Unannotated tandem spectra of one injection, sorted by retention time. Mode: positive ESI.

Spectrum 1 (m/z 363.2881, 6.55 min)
286.3105[100]
361.2334[93]
261.1826[92]
287.3157[63]
173.1317[56]
323.2212[54]
204.9410[52]
209.1590[52]
141.0716[51]
175.0695[51]
349.0742[51]
281.2393[50]
153.0939[49]
310.9851[47]
264.0849[46]
196.1237[44]
99.0421[43]
189.1225[43]

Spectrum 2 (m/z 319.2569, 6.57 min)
162.9690[100]
317.2066[58]
161.1007[36]
146.0742[35]
263.2416[30]
141.0706[30]
223.0563[30]
240.9964[30]
121.1004[29]
199.1509[28]
181.1674[28]
277.2257[28]
236.1542[27]
264.8973[27]
170.1076[25]
242.9921[25]
149.0961[23]
317.1723[23]

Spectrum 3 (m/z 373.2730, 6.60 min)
371.2180[100]
371.1624[81]
317.2067[48]
371.2522[41]
295.2225[34]
189.1773[32]
328.0947[31]
343.0918[31]
213.1207[30]
319.2160[30]
330.1525[30]
362.1448[30]
127.1093[29]
232.9298[29]
302.2183[29]
369.2429[29]
209.1447[28]
211.0948[28]

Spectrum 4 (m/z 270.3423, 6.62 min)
193.0566[100]
177.1641[97]
230.0807[90]
207.1295[86]
156.0300[80]
191.1066[79]
135.0534[77]
259.1253[71]
151.1102[70]
215.1477[70]
149.1317[69]
220.1120[66]
223.1309[66]
241.0235[66]
139.1450[64]
189.1638[64]
195.1610[64]
203.1420[64]

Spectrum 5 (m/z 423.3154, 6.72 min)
308.1918[100]
280.1626[93]
309.1985[76]
307.1867[66]
281.1686[64]
279.1567[50]
310.2131[42]
288.9451[40]
237.1469[38]
265.0894[38]
148.0754[37]
345.2195[36]
358.4065[36]
150.1019[34]
207.1357[34]
159.1154[34]
208.0963[33]
414.2132[33]

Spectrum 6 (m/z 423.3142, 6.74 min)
309.2045[100]
307.1866[96]
280.1622[76]
308.1916[67]
281.1691[48]
279.1560[48]
288.9231[32]
123.0374[26]
310.2057[22]
368.3602[18]
282.1764[16]
328.7988[16]
421.2379[16]
195.1029[15]
134.0863[14]
190.0574[14]
219.0924[14]
362.7708[14]

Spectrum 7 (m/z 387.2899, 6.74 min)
385.2314[100]
161.0616[29]
137.0638[25]
185.0997[25]
306.9389[25]
206.0743[23]
228.1472[23]
309.0274[22]
203.1338[21]
207.1355[21]
315.0562[21]
368.1654[21]
109.1050[21]
278.1185[21]
259.2057[20]
349.1745[20]
342.2012[19]
117.0650[19]

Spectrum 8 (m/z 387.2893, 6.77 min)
385.2327[100]
149.0212[39]
100.0749[34]
384.2164[27]
290.0995[25]
247.1330[22]
149.0965[21]
141.1264[20]
238.1837[19]
324.3179[19]
308.9050[19]
270.3184[18]
143.0859[18]
169.8020[17]
331.2970[17]
343.1517[17]
235.1314[17]
313.1798[16]

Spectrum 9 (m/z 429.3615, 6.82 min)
427.2476[100]
393.1521[51]
397.2507[50]
339.2019[49]
171.1146[44]
221.1001[43]
275.1667[43]
374.2473[43]
387.1341[43]
427.1649[43]
191.1376[42]
404.1862[42]
210.1312[42]
242.0822[42]
244.1145[42]
143.0887[41]
194.1040[41]
220.1070[41]

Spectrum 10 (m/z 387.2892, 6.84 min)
385.2926[100]
385.2351[51]
286.3197[24]
171.1197[15]
336.2058[14]
342.1762[14]
283.1230[13]
321.2403[13]
337.2027[13]
379.1720[13]
367.3153[13]
100.0333[13]
289.1621[13]
340.9846[12]
342.1210[12]
109.0617[12]
366.2672[12]
234.9825[11]

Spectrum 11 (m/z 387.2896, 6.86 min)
385.2895[100]
385.2300[93]
319.2277[17]
145.0662[16]
311.1985[14]
215.1745[14]
299.1206[13]
158.9573[13]
253.0750[13]
96.1194[13]
158.8018[12]
195.1114[12]
385.1676[12]
385.4339[12]
273.1534[12]
384.4442[12]
189.1232[12]
310.2849[12]

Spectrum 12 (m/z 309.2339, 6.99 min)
152.9240[100]
230.9609[100]
236.1156[100]
113.0588[93]
268.0107[91]
217.1644[85]
233.2256[84]
234.1169[84]
234.1534[82]
162.9796[80]
189.1591[80]
201.1678[80]
288.2964[78]
221.1474[76]
233.1244[76]
307.2219[75]
101.0050[73]
169.0253[73]

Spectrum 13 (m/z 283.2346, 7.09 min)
235.2051[100]
161.1365[50]
236.2132[35]
239.0631[35]
81.0085[33]
263.2393[33]
198.1587[32]
237.2205[29]
113.0396[28]
179.1408[28]
243.1326[28]
281.1355[28]
136.0314[27]
217.0175[27]
235.0005[27]
109.1010[27]
133.0996[26]
240.1968[26]

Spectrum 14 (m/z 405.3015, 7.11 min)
387.2462[100]
148.9800[27]
219.0948[27]
368.0436[26]
403.1790[25]
291.0869[23]
307.1135[22]
207.0641[22]
403.2472[21]
302.8181[21]
317.8958[21]
331.2103[21]
120.9883[20]
167.0824[20]
192.1511[20]
402.2394[20]
214.0870[20]
96.0882[19]

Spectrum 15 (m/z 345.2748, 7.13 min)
343.2221[100]
301.2155[35]
298.1265[35]
147.1155[34]
190.0328[34]
141.0200[32]
270.3315[31]
282.2457[30]
305.1356[30]
131.0845[29]
260.2802[29]
342.3742[28]
271.0878[27]
278.1882[27]
155.1043[26]
174.0972[26]
177.1141[26]
243.1169[26]

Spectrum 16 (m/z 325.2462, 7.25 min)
277.1754[100]
283.2008[95]
213.1655[80]
265.1911[45]
213.1301[43]
249.1818[42]
286.3051[40]
322.2413[38]
212.1144[37]
317.1298[34]
187.0408[33]
131.0960[33]
133.0996[30]
279.1285[30]
281.2004[29]
129.0714[29]
188.9809[29]
265.2158[29]

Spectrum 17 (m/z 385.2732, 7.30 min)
339.1917[100]
257.1492[45]
340.1925[32]
383.2191[31]
298.1898[24]
367.2239[23]
177.0866[20]
299.1956[17]
341.1924[17]
327.1846[15]
217.1172[12]
309.1775[11]
328.2258[11]
274.1506[10]
383.3077[10]
311.2032[10]
315.1894[10]
258.1563[9]

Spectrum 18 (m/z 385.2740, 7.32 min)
339.1922[100]
340.1941[32]
367.2213[28]
257.1523[16]
327.1908[15]
181.0815[8]
258.1526[8]
368.2292[8]
341.2004[7]
298.1912[7]
217.1168[7]
297.1825[6]
313.1758[6]
383.1645[5]
309.1834[5]
221.1162[5]
281.1844[5]
342.1905[4]

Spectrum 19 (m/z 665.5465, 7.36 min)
319.2232[100]
369.2375[97]
370.2366[21]
320.2258[20]
367.2222[10]
345.2452[10]
663.4788[10]
371.2465[8]
663.4052[7]
375.1904[7]
361.8429[7]
153.0640[7]
184.1129[7]
253.1256[7]
300.1298[7]
220.0918[6]
197.1123[6]
133.1088[6]

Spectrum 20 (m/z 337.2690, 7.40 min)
263.1618[100]
264.1630[23]
319.2210[20]
222.1567[16]
193.1197[8]
237.1442[8]
335.2137[7]
110.0318[7]
251.1608[6]
233.1794[5]
194.1228[5]
277.1768[5]
320.2274[4]
121.0633[4]
122.0676[4]
251.1990[4]
208.1406[4]

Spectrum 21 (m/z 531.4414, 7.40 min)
337.2384[100]
528.1666[95]
214.9320[87]
148.1552[85]
249.0795[85]
331.2172[85]
452.2407[85]
495.1791[85]
291.1274[84]
489.1583[80]
512.0599[80]
134.9564[78]
313.0917[78]
399.9911[76]
346.2700[75]
351.1530[75]
299.1856[73]
120.9948[71]

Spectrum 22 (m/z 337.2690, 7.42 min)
263.1595[100]
149.0946[28]
319.2213[28]
222.1569[27]
264.1664[23]
110.0344[17]
249.1422[17]
193.1171[15]
237.1428[15]
209.1131[12]
123.0401[11]
194.1267[9]
277.1750[9]
320.2256[8]
179.1032[8]
121.0598[7]
223.1338[7]
251.1601[6]

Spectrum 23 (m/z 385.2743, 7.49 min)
219.0979[100]
383.1678[89]
259.1302[85]
260.1322[22]
178.0946[17]
218.1273[12]
213.1222[11]
367.2205[8]
220.1030[7]
319.2209[7]
121.0232[7]
335.1985[6]
368.2279[6]
336.1984[5]
214.1303[5]
300.1674[5]

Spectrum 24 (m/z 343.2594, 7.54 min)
299.1988[100]
163.1060[64]
327.2318[58]
129.0657[54]
131.0874[52]
145.0985[49]
183.1171[47]
165.1222[43]
263.1766[40]
281.1923[40]
133.1017[37]
341.2608[36]
245.1514[35]
211.1442[33]
185.0860[32]
185.1326[32]
159.1192[31]
173.1294[31]

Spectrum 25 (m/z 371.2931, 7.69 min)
369.2400[100]
346.1326[89]
207.0379[88]
222.8219[88]
347.6820[83]
326.1982[74]
294.3106[71]
324.9486[71]
330.1964[71]
294.1399[68]
355.3155[65]
183.0206[64]
205.1267[64]
121.0997[62]
203.1364[62]
214.9143[62]
143.1024[61]
171.1138[61]

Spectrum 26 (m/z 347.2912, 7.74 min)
345.2337[100]
303.1916[81]
345.1673[71]
267.1581[65]
161.1397[59]
213.2255[59]
279.2343[55]
171.1112[51]
111.0865[50]
292.1160[50]
299.1234[50]
101.0627[48]
165.0561[46]
177.1254[46]
273.1951[44]
287.0195[44]
141.0624[43]
300.9227[43]

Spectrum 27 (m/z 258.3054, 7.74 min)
256.2621[100]
175.1472[14]
215.1565[9]
163.1172[8]
107.0835[8]
206.7831[8]
133.1062[8]
145.1021[7]
114.0870[7]
123.0743[7]
123.1245[7]
155.1488[7]
187.9806[6]
210.9967[6]
135.0511[6]
95.9826[5]
179.9643[5]
203.1420[5]

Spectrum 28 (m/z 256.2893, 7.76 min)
187.0865[100]
217.1986[98]
238.2304[91]
175.1428[89]
221.8869[89]
224.1396[89]
93.0919[86]
196.9386[86]
223.0980[86]
254.7740[86]
254.2311[82]
200.0206[80]
178.0949[79]
221.9433[79]
215.1563[77]
116.1044[71]
185.9858[71]
90.9007[70]

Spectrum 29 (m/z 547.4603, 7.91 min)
293.1764[100]
311.1884[69]
294.1811[37]
329.1961[28]
312.1910[16]
545.3565[9]
330.2015[9]
295.1703[6]
460.2397[5]
441.7008[5]
238.2231[4]
311.8881[4]
295.7049[4]
217.1254[4]

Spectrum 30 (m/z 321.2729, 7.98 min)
319.2216[100]
311.1910[10]
141.0408[9]
203.1176[9]
121.0622[9]
199.1479[9]
144.0463[8]
157.0979[8]
107.0853[7]
153.1373[7]
313.1893[7]
256.1477[7]
105.0644[6]
259.7594[6]
162.9735[6]
197.1171[6]
289.1096[6]
293.1757[6]

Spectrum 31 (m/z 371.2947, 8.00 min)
369.2373[100]
307.2199[19]
241.1493[19]
176.1425[15]
109.0983[14]
181.0957[14]
293.1750[13]
153.0533[13]
183.1115[13]
189.1577[13]
107.0810[12]
211.1434[12]
369.2947[12]
135.1153[12]
199.1111[12]
144.0963[12]
287.2309[12]
119.0799[12]

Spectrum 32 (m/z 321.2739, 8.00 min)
319.2239[100]
129.0707[46]
319.1841[46]
184.0957[45]
179.1796[43]
193.1029[39]
311.1837[38]
259.2205[37]
281.1854[37]
180.9929[36]
244.2091[35]
145.0989[34]
161.0179[34]
240.1028[34]

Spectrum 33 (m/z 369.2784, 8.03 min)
299.1985[100]
367.2232[48]
300.1927[34]
197.1337[28]
165.0224[27]
225.2667[27]
307.1979[26]
366.3638[26]
155.0864[25]
271.1096[25]
254.8815[24]
298.1664[24]
304.1478[24]
333.2290[24]
221.0572[24]
308.2045[24]
344.1905[23]
262.0898[23]

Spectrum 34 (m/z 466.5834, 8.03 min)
170.1073[100]
241.2731[79]
169.1095[77]
154.0744[74]
424.0827[74]
463.7717[73]
260.1314[65]
425.1120[65]
463.4430[65]
350.8943[61]
396.0827[61]
422.1138[59]
237.2179[58]
178.0839[56]
259.1310[56]
424.1524[56]
445.4215[56]
167.0661[55]

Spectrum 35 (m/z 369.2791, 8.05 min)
299.1943[100]
321.1248[58]
367.2293[53]
269.1021[53]
355.9007[45]
150.1332[44]
212.9843[44]
263.1353[43]
347.2217[43]
268.2605[42]
311.1967[42]
329.0688[42]
121.1018[41]
299.9119[41]
321.2496[41]
300.9467[40]
100.9686[39]
189.1692[39]

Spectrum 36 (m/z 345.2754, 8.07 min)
301.2190[100]
299.1935[90]
343.2250[72]
103.8565[53]
135.1158[53]
163.0704[52]
182.1090[52]
171.1138[48]
201.1613[45]
187.1111[44]
185.0913[43]
181.1087[42]
241.1886[42]
136.1239[41]
175.1448[41]
249.1860[41]
343.2727[41]
163.1493[41]

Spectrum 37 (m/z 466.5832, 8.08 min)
456.2609[100]
449.2361[89]
425.2239[84]
242.2856[79]
154.0674[72]
366.0981[72]
270.3146[71]
178.1003[69]
207.1753[69]
389.1921[69]
419.1681[67]
441.1448[67]
179.0125[66]
227.1410[66]
243.2903[64]
365.1164[64]
398.2809[64]
194.9303[62]

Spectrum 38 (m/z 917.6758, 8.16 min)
789.9828[100]
226.9520[64]
621.2589[64]
223.0654[58]
565.9746[52]
221.1140[51]
790.9854[50]
557.8796[49]
237.1065[46]
447.2432[44]
824.7175[43]
533.7879[42]
433.9351[41]
232.0954[40]
677.9901[40]
734.7650[40]
288.9241[39]
624.2627[39]

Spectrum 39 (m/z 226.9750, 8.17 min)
203.1419[100]
202.1079[93]
187.1764[89]
161.1447[85]
200.0929[85]
207.0835[85]
139.1167[84]
216.1294[80]
167.0896[79]
186.0129[79]
129.0372[75]
194.1265[75]
143.9630[71]
184.0719[71]
163.9431[69]
186.9516[69]
145.9300[67]
146.9486[67]

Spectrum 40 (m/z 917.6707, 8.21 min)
621.2642[100]
158.9626[82]
226.9512[76]
789.9435[69]
879.3065[65]
565.9927[59]
357.2004[57]
865.6984[57]
158.9843[55]
383.8421[54]
407.2022[54]
648.8785[54]
236.0715[53]
299.1882[53]
471.1168[53]
489.1514[52]
639.2855[52]
544.9532[51]

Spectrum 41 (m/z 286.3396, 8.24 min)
243.2296[100]
225.2171[43]
284.3351[39]
244.2303[34]
226.2224[28]
141.1664[22]
151.0564[20]
284.2934[20]
153.1275[19]
225.1897[18]
143.0928[17]
117.0951[17]
143.1452[16]
123.1184[15]
186.1895[15]
261.2334[15]
262.2387[15]
202.8868[15]

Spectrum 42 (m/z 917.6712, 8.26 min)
621.2665[100]
789.9894[64]
181.0846[52]
133.9801[49]
280.2461[49]
345.1853[48]
431.1827[47]
713.9095[47]
447.2642[46]
346.9697[44]
581.2452[44]
677.9578[44]
303.1984[43]
484.2875[43]
778.1370[43]
371.1492[41]
561.2454[41]
383.2151[40]

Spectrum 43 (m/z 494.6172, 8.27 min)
492.5456[100]
242.2796[97]
226.9473[92]
370.2224[73]
386.9802[67]
331.2207[62]
414.1275[61]
225.2138[59]
288.9204[57]
443.7993[57]
220.9323[56]
329.1667[49]
55.9694[48]
158.9621[48]
415.2744[47]
491.5318[47]
492.7773[47]
237.2201[46]

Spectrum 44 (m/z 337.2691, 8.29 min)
335.2581[100]
234.1192[68]
257.1591[65]
135.0814[61]
335.1841[60]
237.1557[59]
258.2773[56]
258.1110[55]
260.0585[55]
161.0514[54]
164.8415[54]
313.1972[54]
157.0784[53]
296.1469[52]
289.2187[51]
193.1037[49]
211.0749[49]
243.0484[49]

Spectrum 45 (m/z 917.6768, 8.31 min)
226.9498[100]
128.0086[84]
735.4995[78]
443.1790[72]
589.2906[67]
865.0155[67]
515.1490[63]
556.3066[63]
624.2500[60]
789.9722[60]
505.2239[58]
545.9538[58]
596.3017[58]
612.2491[58]
894.2006[58]
301.1300[57]
466.1851[57]
498.2437[57]

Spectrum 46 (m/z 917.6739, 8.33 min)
639.2810[100]
551.2576[54]
508.2924[43]
542.3092[42]
313.2145[37]
389.2537[37]
789.9862[37]
854.8488[36]
371.0917[34]
401.2971[34]
498.9008[34]
638.2675[34]
226.9512[34]
499.0786[34]
158.9619[33]
552.2741[33]
565.2552[33]
587.2206[33]

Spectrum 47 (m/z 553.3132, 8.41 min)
288.9224[100]
550.5491[99]
418.8864[92]
226.9536[91]
551.3555[91]
551.2874[87]
128.9493[72]
119.0817[68]
299.1946[67]
468.8791[67]
281.8947[63]
340.3592[63]
461.9413[63]
235.1100[61]
219.1420[60]
378.3568[60]
516.8129[60]
549.1719[57]

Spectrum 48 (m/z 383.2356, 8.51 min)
313.2065[100]
381.1341[88]
339.1229[87]
381.2294[74]
121.0976[72]
308.3349[72]
259.0966[69]
322.1816[65]
360.2430[65]
381.1963[65]
362.6947[62]
278.1581[60]
308.1951[59]
214.1624[57]
220.9308[57]
312.1978[56]
344.2286[56]
189.0901[54]

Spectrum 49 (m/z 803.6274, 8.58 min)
413.2652[100]
353.2444[19]
414.2676[16]
415.2743[7]
226.9433[6]
354.2454[6]
147.1185[5]
158.9612[5]
202.9947[5]
651.2497[4]
347.1926[4]
431.2659[4]
159.1152[4]
413.2128[4]

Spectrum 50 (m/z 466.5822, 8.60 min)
334.1458[100]
343.2320[100]
271.1561[96]
365.1353[93]
296.3486[87]
214.2553[84]
134.9955[82]
283.9393[80]
447.3061[80]
178.9831[79]
318.8358[79]
179.0656[77]
212.2327[77]
255.2348[77]
454.8590[77]
243.2872[75]
226.9550[73]
325.6698[73]

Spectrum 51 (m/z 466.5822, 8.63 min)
152.0677[100]
246.9730[44]
436.9166[41]
444.2307[41]
424.1822[40]
330.9053[39]
281.8107[38]
354.2620[36]
243.2995[35]
264.9235[35]
308.3241[33]
314.1979[33]
364.2613[33]
343.1805[31]
464.3388[31]
204.1387[30]
262.9191[30]
265.9643[30]

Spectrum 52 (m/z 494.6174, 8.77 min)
288.9190[100]
357.1215[57]
282.3184[53]
440.0289[52]
325.9424[48]
281.1159[46]
491.5445[45]
179.0814[44]
248.9626[43]
384.6769[42]
226.9522[41]
242.2809[41]
492.5283[41]
153.0610[40]
270.3076[40]
462.7315[40]
430.2570[39]
213.0741[38]

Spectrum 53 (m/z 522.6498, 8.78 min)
392.3454[100]
243.8801[98]
435.1334[94]
391.2031[87]
432.2282[87]
488.3243[83]
519.5680[83]
254.2880[79]
147.0740[75]
164.1418[75]
299.9564[75]
353.2323[74]
444.1546[74]
480.5236[74]
248.1438[72]
460.9567[72]
332.1477[68]
144.0082[66]

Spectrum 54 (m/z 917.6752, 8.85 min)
301.2126[100]
621.2720[98]
607.2504[74]
915.5439[60]
622.2711[49]
552.2623[48]
551.2615[47]
623.2768[47]
789.9869[46]
553.2729[43]
639.2822[43]
554.2750[40]
589.2401[40]
377.3665[39]
431.1989[38]
614.3771[38]
640.2784[37]
407.3029[35]

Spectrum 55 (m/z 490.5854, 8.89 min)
227.1108[100]
86.0843[97]
396.2221[91]
383.1564[86]
282.3185[83]
147.9999[76]
391.2584[76]
209.1073[74]
318.2461[74]
476.2670[74]
225.0880[71]
393.1581[71]
443.1782[71]
215.1329[69]
488.3159[69]
403.3045[67]
437.2575[67]
472.5047[67]

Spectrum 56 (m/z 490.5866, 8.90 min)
288.9233[100]
352.2274[97]
360.4240[90]
135.0811[82]
178.9432[77]
103.0529[71]
467.4101[66]
461.2950[63]
149.8359[62]
238.2509[60]
267.2966[55]
108.0411[53]
116.9831[53]
425.1747[53]
221.0548[52]
272.1960[52]
447.8242[52]
133.0856[51]

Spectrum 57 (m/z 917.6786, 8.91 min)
621.2664[100]
886.5634[77]
466.5312[76]
388.2571[65]
463.3231[65]
589.2819[60]
226.9564[59]
257.1174[59]
95.0452[56]
301.2092[56]
635.1642[56]
647.4172[56]
685.9542[56]
524.5682[54]
93.0151[53]
901.5404[53]
572.8317[51]
901.6002[51]

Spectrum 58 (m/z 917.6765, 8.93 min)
640.2704[100]
621.2709[95]
226.9473[77]
622.2629[62]
311.1367[54]
509.2443[54]
194.9943[50]
620.2767[47]
815.1163[46]
623.2452[45]
416.0613[43]
494.5943[43]
231.0992[42]
532.2490[42]
590.2316[42]
133.1017[41]
520.2518[41]
900.5889[40]

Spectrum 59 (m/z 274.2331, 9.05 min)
255.2328[100]
209.1856[69]
272.2885[41]
247.1201[38]
206.9805[34]
135.1181[33]
175.1488[32]
123.1184[28]
162.8849[28]
111.1200[28]
210.1909[28]
191.1809[26]
257.2291[24]
193.1091[23]

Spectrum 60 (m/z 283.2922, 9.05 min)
135.1135[100]
265.2443[88]
281.2498[77]
146.0695[67]
268.2960[67]
217.1897[64]
199.1652[59]
210.1851[57]
281.1296[57]
203.9454[56]
219.2153[56]
121.0953[55]
235.2060[53]
266.2500[53]
95.0820[51]
133.0993[51]
157.1206[49]
181.1623[49]

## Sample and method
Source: Cyanobacteria
Acquired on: maXis
Preparation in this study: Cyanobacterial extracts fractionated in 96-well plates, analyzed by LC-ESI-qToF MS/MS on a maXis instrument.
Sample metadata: method: LC-ESI-qToF MS/MS, maXis
Title: Cyanobacteria
